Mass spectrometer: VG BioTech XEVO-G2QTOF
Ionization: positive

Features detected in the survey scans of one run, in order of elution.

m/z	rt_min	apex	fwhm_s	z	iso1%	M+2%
593.186	4.67	4.2e2	3	-	-	-
592.178	4.67	6.4e2	2	-	-	-
174.052	4.67	3.7e2	1	-	-	-
577.177	4.68	7.1e2	2	-	-	-
148.074	4.68	4.4e2	2	-	-	-
467.084	4.68	3.6e2	3	-	-	-
557.173	4.68	4.4e2	2	1	44	-
193.069	4.68	3.9e2	3	-	-	-
593.192	4.68	3.4e2	2	-	-	-
647.131	4.71	3.6e2	3	-	-	-
146.061	4.71	5.8e2	3	-	-	-
175.147	4.73	4.0e2	2	-	-	-
182.986	4.73	3.9e2	4	-	-	-
111.019	4.73	4.3e2	1	-	-	-
111.023	4.74	3.3e2	1	-	-	-
110.020	4.74	5.0e2	3	-	-	-
576.178	4.74	4.2e2	1	-	-	-
279.097	4.74	3.6e2	1	-	-	-
647.127	4.75	3.9e2	1	-	-	-
647.116	4.75	3.8e2	1	-	-	-
171.993	4.75	3.6e2	0	-	-	-
287.055	4.75	4.0e2	1	-	-	-
171.101	4.75	3.3e2	1	-	-	-
159.068	4.76	6.4e2	1	-	-	-
159.066	4.76	5.8e2	2	-	-	-
369.123	4.76	3.7e2	1	-	-	-
182.986	4.78	3.6e2	1	-	-	-
128.951	4.78	6.2e2	5	-	-	-
130.964	4.79	4.2e2	1	-	-	-
209.152	4.79	3.7e2	1	-	-	-
169.976	4.79	5.1e2	2	-	-	-
182.983	4.79	3.7e2	1	-	-	-
171.993	4.79	3.4e2	4	-	-	-
111.020	4.80	6.5e2	1	-	-	-
207.138	4.80	4.1e2	3	-	-	-
169.974	4.81	5.6e2	1	-	-	-
209.155	4.81	5.2e2	2	-	-	-
647.129	4.81	3.9e2	2	-	-	-
130.967	4.82	6.0e2	2	-	-	-
615.250	4.82	4.4e2	1	-	-	-
